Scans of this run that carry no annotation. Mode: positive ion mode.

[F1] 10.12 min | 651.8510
226.9507; 100
158.9660; 31
243.9452; 30
242.9478; 26
330.2289; 21
549.4081; 20
430.9200; 19
310.9286; 18
404.9214; 18
262.1097; 18
432.3879; 18
174.9388; 17
336.9279; 17
294.9544; 16
378.9187; 15
424.8479; 15
649.4738; 15
209.1017; 15
106.9502; 15
270.9698; 15
107.9665; 15
242.9168; 15

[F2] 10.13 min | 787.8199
226.9530; 100
378.9196; 48
311.9267; 20
294.9385; 20
265.9856; 19
726.6771; 19
728.4625; 18
158.9617; 18
133.9859; 17
197.1096; 17
195.1057; 16
301.2063; 16
242.9332; 16
430.9227; 16
727.4714; 16
584.5026; 15
379.9143; 15
362.9273; 14
583.7426; 14
515.8813; 14
595.8546; 13
583.8965; 13

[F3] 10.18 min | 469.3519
467.5390; 100
466.5345; 88
200.9546; 36
265.9578; 24
141.1270; 22
288.0465; 18
441.3559; 17
197.9816; 17
319.1766; 17
467.2802; 17
425.3113; 17
362.8516; 16
237.0988; 16
143.0319; 15
129.9862; 15
335.0891; 14
392.1089; 13
420.8739; 13
467.3577; 13
467.3103; 12
132.9848; 11
462.8553; 11

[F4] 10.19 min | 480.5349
181.0829; 100
226.9549; 97
307.1883; 89
270.1480; 86
333.2155; 79
463.3349; 77
478.6587; 77
355.2642; 76
361.1560; 76
413.2169; 76
445.2948; 76
232.9707; 73
296.1552; 73
309.2393; 70
417.3171; 69
173.1010; 67
411.1240; 66
413.2643; 64
441.3075; 64
191.1054; 63
242.9198; 61
411.2007; 61

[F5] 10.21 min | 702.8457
226.9535; 100
362.9272; 32
294.9392; 21
158.9619; 13
430.9102; 9
242.9264; 7
375.1503; 7
235.1664; 6
228.9564; 6
254.1073; 6
361.2504; 6
125.0202; 5
197.0723; 5
200.9551; 5
317.9339; 5
296.9405; 5
198.0849; 5
233.1868; 5
291.9172; 5
184.0600; 5
168.9656; 5
645.4918; 5

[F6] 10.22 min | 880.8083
226.9534; 100
608.8807; 29
362.9285; 29
377.1497; 25
135.0077; 24
473.9383; 23
744.8569; 22
792.7858; 21
540.8893; 21
339.0467; 18
394.1891; 18
471.8998; 18
657.1337; 18
217.1085; 17
825.8199; 17
228.9515; 17
204.0420; 16
521.8899; 16
437.2147; 16
430.9123; 16
747.8069; 16
814.6542; 16

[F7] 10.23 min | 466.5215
235.1361; 100
357.8958; 93
242.2849; 91
464.3067; 87
129.9854; 84
329.2430; 84
158.9669; 77
270.3057; 77
353.2236; 77
393.2654; 77
175.0339; 75
221.1240; 71
446.2539; 70
361.2885; 68
273.1073; 66
243.2834; 61
410.8023; 61
383.2229; 55
349.1659; 52
265.7508; 50
214.2444; 45
201.1810; 39

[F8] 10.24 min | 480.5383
216.9226; 100
263.1344; 73
218.9218; 58
137.0971; 53
241.1030; 51
111.0812; 50
293.1633; 47
413.2787; 47
132.0390; 45
144.0217; 45
347.1791; 45
140.9654; 44
265.9715; 42
235.1361; 40
437.2608; 40
412.1506; 37
231.8517; 36
343.1158; 33
435.2530; 32
218.9689; 27
478.2507; 27
345.1278; 25

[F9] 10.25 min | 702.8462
226.9509; 100
362.9244; 19
430.9075; 12
158.9664; 11
227.9480; 11
363.9148; 11
366.9071; 9
294.9442; 9
363.9473; 9
378.9167; 8
304.8656; 7
289.1853; 7
700.5471; 7
373.2510; 7
215.0803; 6
320.8742; 6
700.9317; 6
476.8873; 6
449.2798; 6
307.1215; 5
655.6424; 5
129.9905; 5

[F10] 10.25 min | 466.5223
129.9903; 100
134.9969; 46
230.9364; 42
192.9169; 40
270.3078; 39
330.0690; 39
200.9431; 38
107.9668; 36
197.9719; 35
240.2652; 35
226.9465; 32
261.1401; 32
287.1347; 32
243.9409; 31
175.9586; 27
406.3352; 27
256.2523; 27
177.0876; 25
353.2744; 25
462.4948; 25
266.0969; 25
124.9263; 23

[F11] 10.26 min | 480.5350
226.9545; 100
215.0278; 68
262.1381; 64
211.0916; 63
156.9178; 61
343.1296; 61
277.0637; 59
242.2833; 58
477.0307; 53
107.9712; 50
441.3425; 50
253.1049; 49
256.2937; 49
284.3190; 49
422.8638; 49
419.2660; 46
128.9623; 44
221.8813; 42
306.0865; 42
478.3792; 40
230.9274; 39
309.1267; 39

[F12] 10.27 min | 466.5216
129.9850; 100
324.1842; 51
329.1697; 48
464.2903; 48
251.1333; 47
209.0813; 46
427.3492; 44
107.9671; 43
135.0068; 43
122.0690; 42
226.9466; 42
393.2088; 42
90.9777; 41
367.2469; 38
329.2238; 36
158.9602; 34
185.8893; 34
207.1032; 32
214.2554; 30
63.0558; 28
163.0751; 27
399.2899; 25

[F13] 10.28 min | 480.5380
335.1507; 100
325.1632; 94
478.2665; 92
186.8891; 81
169.0428; 76
361.1663; 75
216.9203; 73
277.1137; 73
263.2254; 71
421.4167; 71
242.2779; 68
444.9165; 65
243.9318; 60
167.0665; 57
478.4406; 57
345.1932; 56
267.1110; 54
217.0464; 48
434.1810; 43
478.2317; 40
447.6956; 37
301.1315; 35

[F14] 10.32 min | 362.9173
158.9648; 100
226.9561; 26
230.0615; 25
269.3080; 17
226.8900; 16
307.2232; 16
179.1410; 15
256.2687; 15
361.2043; 14
344.2254; 14
361.2497; 13
90.9758; 12
242.0520; 12
167.0666; 11
361.3784; 11
232.0542; 11
361.2762; 11
121.0662; 10
271.1925; 9
233.2441; 9
289.2095; 6
247.1128; 6

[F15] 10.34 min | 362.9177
158.9646; 100
226.9507; 94
90.9764; 39
361.2008; 33
159.9656; 26
137.1201; 25
233.1106; 24
358.3922; 24
261.0797; 24
263.2064; 22
308.9175; 21
240.2596; 20
317.2419; 20
362.9124; 18
230.0608; 17
166.9304; 16
233.1975; 15
248.1245; 12

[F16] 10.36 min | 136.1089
121.0885; 100
120.0805; 55
106.0656; 34
136.1124; 30
134.0966; 24
117.0554; 7
93.0701; 7
122.0907; 6
104.0502; 6
95.0776; 6
122.1350; 5
91.0536; 5
91.0403; 4
107.0623; 4
104.9385; 4
105.9398; 4

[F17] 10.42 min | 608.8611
336.9293; 100
200.9542; 88
226.9525; 68
404.9135; 58
472.9012; 38
270.9783; 37
265.9640; 35
201.9579; 29
158.9782; 27
268.9403; 26
337.9313; 23
471.3435; 21
405.9077; 20
350.8374; 19
430.9124; 19
386.2324; 19
352.9093; 18
249.1761; 18
605.4150; 18
605.5192; 18
369.0617; 17
517.2493; 17

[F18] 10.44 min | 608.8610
200.9522; 100
336.9283; 30
226.9491; 23
265.9653; 20
270.9732; 18
158.9719; 17
456.8625; 12
605.4483; 12
541.3385; 11
201.9515; 11
287.2156; 11
172.0392; 10
236.1677; 10
376.2484; 10
366.9300; 10
135.0049; 9
266.1683; 9
362.9168; 9
298.9215; 9
404.9044; 9
200.9854; 9
276.0840; 9

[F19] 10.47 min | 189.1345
134.0968; 100
149.1190; 38
174.1272; 27
135.1007; 18
118.0629; 17
133.0855; 16
160.1078; 16
146.0821; 15
148.1157; 15
118.9642; 15
108.0808; 15
189.1357; 15
150.1368; 14
157.0773; 14
120.0433; 13
159.0892; 13
187.1202; 12
95.0872; 11
106.9252; 11
171.0877; 11
150.8937; 7
106.0667; 7

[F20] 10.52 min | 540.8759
200.9523; 100
270.9902; 20
336.9256; 20
158.9691; 15
403.1463; 14
503.3763; 14
226.9494; 14
313.1583; 13
430.3306; 13
201.9570; 13
301.2156; 13
407.2485; 12
339.9713; 12
202.9918; 11
471.2307; 11
177.0938; 11
269.0771; 11
521.3089; 11
268.9367; 11
446.9146; 11
507.8155; 11
538.6054; 11

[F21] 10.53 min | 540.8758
200.9516; 100
270.9834; 14
470.3576; 13
389.1790; 13
216.9238; 12
376.8328; 10
268.9362; 10
243.9480; 10
135.0032; 9
265.9745; 9
538.4179; 9
539.2598; 9
467.2121; 8
472.2630; 8
137.0946; 8
484.3804; 8
273.1563; 7
538.6026; 7
120.9832; 7
419.2226; 7
377.1651; 7
325.1783; 6

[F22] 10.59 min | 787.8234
226.9494; 100
447.9091; 48
362.9305; 39
379.9043; 29
430.9189; 24
106.9562; 21
404.9006; 20
676.8785; 20
378.9184; 19
243.9503; 18
336.0402; 18
608.8666; 18
310.8052; 17
515.8913; 17
534.9308; 17
456.8372; 16
244.9959; 16
352.8297; 16
599.8887; 16
602.8218; 16
659.6543; 16
381.9641; 15

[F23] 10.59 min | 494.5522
357.1508; 100
318.7872; 80
228.9538; 78
158.9654; 75
492.5454; 73
381.2981; 72
336.7963; 71
95.0834; 70
217.1196; 68
338.1229; 59
150.1267; 58
312.9632; 58
436.3565; 58
427.2214; 57
475.3200; 54
275.0468; 53
254.9098; 51
270.3243; 51
322.3520; 51
381.7969; 49
161.1670; 46
216.9232; 46

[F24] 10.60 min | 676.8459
336.9268; 100
404.9125; 74
472.9028; 67
226.9516; 49
200.9510; 43
243.9451; 38
430.9182; 25
261.1252; 24
216.9269; 23
540.8791; 22
406.9510; 21
158.9673; 20
160.9680; 20
577.8359; 19
270.9767; 18
483.9604; 18
474.9405; 17
542.8978; 17
227.9470; 17
495.8315; 17
358.9507; 16
406.9792; 16

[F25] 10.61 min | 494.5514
200.9520; 100
428.8041; 99
158.9744; 91
156.0446; 82
131.0050; 79
293.0849; 79
179.1042; 75
257.1622; 75
331.1597; 72
264.8982; 69
383.2409; 69
392.2793; 68
318.7828; 66
322.2889; 66
162.9426; 62
295.8066; 62
367.2214; 62
468.2153; 60
195.0159; 59
381.3046; 59
307.1053; 57
141.9584; 56

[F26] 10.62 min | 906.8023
430.9164; 100
498.9014; 57
362.9293; 50
226.9512; 31
566.8853; 28
158.9639; 22
702.8511; 20
569.8562; 16
499.8967; 16
733.3590; 14
427.8409; 14
649.4490; 14
651.8757; 12
227.9594; 12
839.5818; 12
403.3025; 12
243.9485; 11
704.5709; 11
768.7759; 11
500.9149; 11
726.1012; 11
872.7909; 11

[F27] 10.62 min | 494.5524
492.5545; 100
226.9561; 87
284.2838; 85
427.7957; 76
379.7639; 72
270.3160; 71
381.2935; 71
158.9596; 67
492.7792; 66
156.9910; 65
432.3066; 62
172.1185; 61
357.1437; 58
187.1187; 53
253.8795; 52
412.8263; 52
293.1637; 51
205.0814; 49
492.3419; 48
378.3613; 47
90.9838; 46
291.1601; 46

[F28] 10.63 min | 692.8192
226.9520; 100
352.9014; 57
216.9239; 37
200.9540; 35
498.9348; 32
294.9459; 27
336.9265; 27
268.9512; 26
359.8907; 22
135.0067; 19
362.9198; 18
311.9306; 18
291.1567; 18
234.1152; 17
690.6048; 17
472.9044; 17
423.8982; 16
432.2735; 16
227.9564; 16
434.8925; 16
421.9174; 15
267.9652; 15

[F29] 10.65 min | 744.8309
336.9273; 100
226.9503; 70
200.9512; 49
209.0877; 30
265.9639; 29
404.9159; 26
200.1716; 22
158.9608; 21
273.0743; 20
270.9764; 20
271.0981; 19
604.8388; 19
216.9268; 19
350.9269; 18
671.3262; 18
469.9307; 18
540.8806; 18
200.9778; 18
232.8983; 17
473.9038; 17
498.8938; 17
260.1741; 17

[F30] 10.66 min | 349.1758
101.9692; 100
202.9944; 70
235.1329; 69
321.3177; 63
230.0611; 30

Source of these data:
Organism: Acropora yongei
Acquired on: maXis
Method: C18 UPLC, positive ESI, maXis Q-TOF
Extract: 70% methanol
Material: coral tissue extract
Dataset: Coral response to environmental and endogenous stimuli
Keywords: coral, bleaching, growth, ontogeny
MassIVE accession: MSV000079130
